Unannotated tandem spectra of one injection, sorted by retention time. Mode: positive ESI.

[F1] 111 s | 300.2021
LARGE, over 20% | 89.0588; 135.0554; 136.0758; 137.0842; 168.0477
MEDIUM, 5 to 20% | 108.0794; 169.0525; 269.1158
SMALL, up to 5% | 133.0887; 175.0432; 270.1206

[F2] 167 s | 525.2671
LARGE, over 20% | 375.1792; 393.1889; 525.2656
MEDIUM, 5 to 20% | 120.0825; 129.1034; 130.1040; 136.0767; 156.0780; 171.1123; 181.0995; 187.1441; 243.1174; 251.1236; 300.0882; 357.1706; 375.1237; 376.1748; 377.1709; 394.1981; 395.1942; 431.1574; 514.2997; 523.2343

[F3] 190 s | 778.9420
LARGE, over 20% | 313.1891; 528.7956; 529.2940; 564.3131; 564.8157; 600.3456; 613.8525; 677.8771; 678.3807; 734.4184; 734.9147; 778.9388
MEDIUM, 5 to 20% | 72.0793; 86.0971; 101.0705; 130.0491; 171.1117; 186.1218; 197.1311; 214.1569; 228.1342; 242.1517; 244.0941; 286.1418; 299.1697; 314.1716; 331.1967; 507.7722; 520.2849; 550.3129; 599.8449; 614.3453; 622.8617; 720.4160; 735.4135; 771.4398

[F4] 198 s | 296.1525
LARGE, over 20% | 240.1145; 268.1091; 283.1313
MEDIUM, 5 to 20% | 84.0800; 93.0707; 120.0781; 136.0740; 147.0537; 150.0898; 223.0936; 233.0703; 254.1292; 266.1292; 269.1090; 282.1276; 284.1333
SMALL, up to 5% | 120.0424; 294.1440

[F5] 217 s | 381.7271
LARGE, over 20% | 86.0973; 89.0598; 129.1033; 133.0852; 177.1118; 359.1865
MEDIUM, 5 to 20% | 277.0941

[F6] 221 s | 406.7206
LARGE, over 20% | 89.0621; 133.0859; 177.1103; 406.7169
MEDIUM, 5 to 20% | 86.0973; 103.0368; 103.0520; 110.0703; 120.0842; 225.0995; 248.1423

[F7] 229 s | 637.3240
LARGE, over 20% | 343.1662; 344.1740; 345.1769; 637.3229
MEDIUM, 5 to 20% | 469.2581; 470.2618; 512.2393
SMALL, up to 5% | 346.1795; 468.2509; 513.2433

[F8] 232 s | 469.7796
LARGE, over 20% | 89.0607; 133.0854; 344.1737; 345.1815; 346.1849
MEDIUM, 5 to 20% | 73.0297; 80.0543; 102.0678; 110.0714; 124.0794; 126.0927; 156.0778; 166.0857; 177.1132; 180.1032; 285.1602
SMALL, up to 5% | 83.0877; 87.0456; 108.0820; 120.0823; 129.1088; 167.0882; 178.0867; 198.1211; 267.1496; 286.1655; 296.1273; 296.1681; 343.1602; 347.1891; 468.2475

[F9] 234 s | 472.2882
LARGE, over 20% | 345.1818; 346.1848; 470.2653
MEDIUM, 5 to 20% | 89.0595; 126.0927; 166.0857; 180.1027; 285.1617; 344.1729
SMALL, up to 5% | 80.0545; 84.0806; 86.0969; 129.1020; 133.0846; 178.0880; 194.0834; 195.1176; 199.1822; 272.1502; 303.1744; 347.1902; 365.1437; 470.2054

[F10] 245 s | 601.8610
LARGE, over 20% | 89.0607; 133.0869; 144.0782; 166.0915; 177.1134
MEDIUM, 5 to 20% | 87.0444; 102.0684; 124.0811; 134.0908; 155.0988; 178.1175; 188.1033; 221.1389
SMALL, up to 5% | 73.0288; 90.0639; 117.0925; 120.0835; 129.1045; 131.0705; 146.0942; 153.0854; 175.0959; 265.1702; 309.1867; 331.1726; 391.1950; 567.3008

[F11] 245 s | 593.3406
LARGE, over 20% | 343.1674; 344.1749; 345.1798; 468.2513; 593.3356
MEDIUM, 5 to 20% | 133.0868; 469.2577; 470.2628
SMALL, up to 5% | 89.0603; 177.1132; 271.1470; 346.1825; 591.3178

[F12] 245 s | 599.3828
LARGE, over 20% | 89.0607; 133.0871; 144.0780; 177.1125; 221.1392
MEDIUM, 5 to 20% | 102.0696; 120.0822; 124.0807; 129.1038; 134.0896; 146.0937; 155.0999; 159.1168; 166.0915; 173.1312; 175.0961; 178.1163; 188.1049; 287.1425; 309.2013; 346.1793; 596.3508
SMALL, up to 5% | 73.0277; 90.0608; 110.0736; 112.0882; 131.0721; 210.1163; 219.1196; 223.1508; 226.1205; 265.1677; 345.1724; 463.2379; 479.2545; 597.2545

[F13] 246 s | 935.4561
LARGE, over 20% | 159.0925; 228.1359; 246.1464; 256.1469; 284.1408; 412.2012; 529.2798; 530.2822; 708.3346; 807.4031; 808.4050
MEDIUM, 5 to 20% | 130.0657; 229.1192; 261.1236; 285.1448; 301.1666; 315.1509; 330.1451; 336.2044; 348.1586; 413.2047; 415.2065; 432.2273; 512.2505; 522.2709; 531.2855; 609.2681; 637.2984; 709.3328; 715.3602; 716.3606; 779.4049; 809.4091; 935.4567
SMALL, up to 5% | 125.0712; 876.9192

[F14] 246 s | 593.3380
LARGE, over 20% | 345.1838; 470.2688; 471.2722
MEDIUM, 5 to 20% | 343.1683; 344.1759; 346.1872; 593.3374
SMALL, up to 5% | 126.0926; 166.0879; 468.2533; 469.2594; 472.2744

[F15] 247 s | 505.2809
LARGE, over 20% | 503.2656; 505.2805
MEDIUM, 5 to 20% | 120.0845; 487.2712
SMALL, up to 5% | 84.0820; 129.1032; 132.1010; 136.0788; 166.0862; 353.6934; 398.2030

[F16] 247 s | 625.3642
LARGE, over 20% | 622.0328; 623.0362
MEDIUM, 5 to 20% | 540.0098
SMALL, up to 5% | 344.1769; 393.9733; 413.9810; 455.9897; 468.2530; 475.9974; 477.9930; 541.0119; 558.0207; 593.3373

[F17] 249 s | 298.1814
LARGE, over 20% | 83.0875; 124.0766; 126.0929; 152.0734; 166.0865; 178.0861; 180.1051; 211.1274; 212.1322; 213.1397; 227.1577; 271.1497; 272.1523; 285.1635
MEDIUM, 5 to 20% | 134.0610; 134.0929; 148.0770; 160.0754; 175.0394; 197.1130; 198.1170; 214.1444; 225.1402; 226.1517; 241.1691; 242.1773; 257.1302; 267.1494; 273.1621; 283.1425; 286.1622

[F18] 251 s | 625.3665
LARGE, over 20% | 622.0352; 623.0385
MEDIUM, 5 to 20% | 468.2552; 477.9951; 540.0121; 593.3390
SMALL, up to 5% | 344.1769; 393.9744; 455.9929; 469.2574; 475.9995; 541.0154; 558.0224; 594.3434

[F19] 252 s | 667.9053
LARGE, over 20% | 89.0620; 120.0819; 129.1042; 133.0869; 144.0788; 166.0926; 177.1138
MEDIUM, 5 to 20% | 86.1010; 124.0800; 132.1050; 136.0780; 146.0977; 155.1014; 168.1071; 207.1210; 243.1506; 259.1095; 331.1694; 367.1685; 420.2317; 435.2338; 482.2378; 566.2209; 622.0316; 639.3546; 666.2394

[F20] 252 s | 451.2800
LARGE, over 20% | 430.3368; 431.3398
MEDIUM, 5 to 20% | 128.0717; 432.3443
SMALL, up to 5% | 273.2250

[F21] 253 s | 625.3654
LARGE, over 20% | 622.0343; 623.0373
MEDIUM, 5 to 20% | 540.0103
SMALL, up to 5% | 393.9738; 413.9821; 455.9918; 468.2537; 475.9994; 477.9935; 541.0151; 558.0215; 593.3384

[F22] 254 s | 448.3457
LARGE, over 20% | 430.3350; 431.3382
MEDIUM, 5 to 20% | 128.0717; 428.3203
SMALL, up to 5% | 100.0771; 161.1335; 255.2130; 273.2241; 429.3213; 432.3412

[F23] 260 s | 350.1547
LARGE, over 20% | 152.0537; 166.0873; 180.0488; 198.0591
MEDIUM, 5 to 20% | 83.0858; 126.0926; 148.0763; 153.0561; 167.0902; 181.0503
SMALL, up to 5% | 106.0643; 127.0951; 154.0504; 182.0470

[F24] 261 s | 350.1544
LARGE, over 20% | 152.0537; 166.0872; 180.0483; 198.0598
MEDIUM, 5 to 20% | 83.0854; 106.0661; 126.0929; 148.0766; 167.0893; 181.0523
SMALL, up to 5% | 127.0979; 153.0580; 154.0497; 182.0459

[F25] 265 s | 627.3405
LARGE, over 20% | 168.1018; 273.1629; 275.1781; 291.1705; 293.1865; 624.0327; 625.0369
MEDIUM, 5 to 20% | 86.0965; 126.0904; 148.0723; 150.0906; 166.0829; 169.1064; 276.1758; 292.1734; 319.1687; 477.9870; 542.0136
SMALL, up to 5% | 108.0809; 129.1042; 136.0767; 232.1533; 240.1361; 275.1344; 294.1967; 479.9820; 483.2109; 538.2376; 559.9944; 623.0205

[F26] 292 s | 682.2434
LARGE, over 20% | 526.1413; 527.1431; 528.1417; 651.2189; 682.2402
MEDIUM, 5 to 20% | 525.1282; 529.1404; 542.1348; 650.2164; 652.2220; 653.2280
SMALL, up to 5% | 544.1359; 635.1910; 654.2287

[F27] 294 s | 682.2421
LARGE, over 20% | 525.1303; 526.1418; 527.1437; 528.1379; 529.1417; 651.2182; 682.2412
MEDIUM, 5 to 20% | 84.0839; 86.0954; 129.1025; 542.1443; 544.1350; 650.2188; 652.2219; 653.2264; 654.2146
SMALL, up to 5% | 197.1317; 530.1628

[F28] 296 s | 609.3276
LARGE, over 20% | 317.1505; 484.2432; 485.2487
MEDIUM, 5 to 20% | 331.1671; 609.3246
SMALL, up to 5% | 126.0914; 221.0939; 318.1559; 332.1669; 466.2409; 486.2531

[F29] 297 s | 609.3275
LARGE, over 20% | 317.1506; 331.1650; 484.2460; 485.2480
MEDIUM, 5 to 20% | 290.1579; 318.1563; 486.2505; 609.3223
SMALL, up to 5% | 287.1444; 288.1398; 332.1718

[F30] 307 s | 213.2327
LARGE, over 20% | 196.2051; 213.2323
MEDIUM, 5 to 20% | 84.9608
SMALL, up to 5% | 85.0772; 197.2083

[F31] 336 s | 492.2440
LARGE, over 20% | 435.2475; 436.2562
MEDIUM, 5 to 20% | 169.1021
SMALL, up to 5% | 181.1030; 195.1191; 221.1324; 299.1601; 319.2432; 411.2266; 429.2321; 447.2364

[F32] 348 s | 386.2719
LARGE, over 20% | 136.9219; 154.9317; 305.1093; 323.1191
MEDIUM, 5 to 20% | 172.9429; 341.1303
SMALL, up to 5% | 93.0703; 225.1658; 272.8375

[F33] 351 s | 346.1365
LARGE, over 20% | 136.9217; 154.9323
MEDIUM, 5 to 20% | 305.1103
SMALL, up to 5% | 138.9216; 172.9408; 192.8802; 225.1567; 323.1230; 341.1320

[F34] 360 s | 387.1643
LARGE, over 20% | 136.9223; 154.9319; 305.1093
MEDIUM, 5 to 20% | 323.1215; 341.1277
SMALL, up to 5% | 138.9171; 172.9417; 225.1540; 243.1626; 306.1190; 324.1275; 354.1446

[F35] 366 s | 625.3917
LARGE, over 20% | 622.0288; 623.0314; 625.3925
MEDIUM, 5 to 20% | 540.0065
SMALL, up to 5% | 393.9725; 455.9885; 475.9956; 477.9899; 541.0087; 558.0197

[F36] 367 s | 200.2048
LARGE, over 20% | 200.2033
MEDIUM, 5 to 20% | 88.0771; 102.0928
SMALL, up to 5% | 72.0460; 74.0606; 116.1079

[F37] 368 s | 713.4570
LARGE, over 20% | 713.4563
SMALL, up to 5% | 133.0887

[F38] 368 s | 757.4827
LARGE, over 20% | 757.4833
SMALL, up to 5% | 89.0616; 133.0875

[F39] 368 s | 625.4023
LARGE, over 20% | 622.0386; 623.0423; 625.4026
MEDIUM, 5 to 20% | 540.0154
SMALL, up to 5% | 133.0883; 393.9777; 455.9974; 476.0027; 477.9986; 541.0172; 558.0264

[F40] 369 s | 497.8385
LARGE, over 20% | 89.0638; 133.0915; 147.0864; 177.1198; 191.1148; 305.1701; 349.1981; 393.2256; 437.2538; 451.2496; 481.2813; 495.2771
MEDIUM, 5 to 20% | 87.0481; 102.0722; 144.0827; 166.0962; 173.1027; 199.1039; 221.1481; 259.2170; 261.1431; 350.2012; 394.2315; 407.2200; 421.2357; 438.2580; 465.2663; 482.2857; 496.2812

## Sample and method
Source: Homo sapiens
MS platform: maXis
Study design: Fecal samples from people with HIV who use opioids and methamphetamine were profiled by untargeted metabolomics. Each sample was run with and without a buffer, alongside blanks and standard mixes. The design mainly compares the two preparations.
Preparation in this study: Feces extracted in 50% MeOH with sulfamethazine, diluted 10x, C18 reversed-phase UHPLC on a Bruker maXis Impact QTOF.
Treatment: with buffer
Clinical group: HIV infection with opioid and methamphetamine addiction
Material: feces
Method: C18 RP-UHPLC, Bruker maXis Impact
Extract: 50% methanol
Project: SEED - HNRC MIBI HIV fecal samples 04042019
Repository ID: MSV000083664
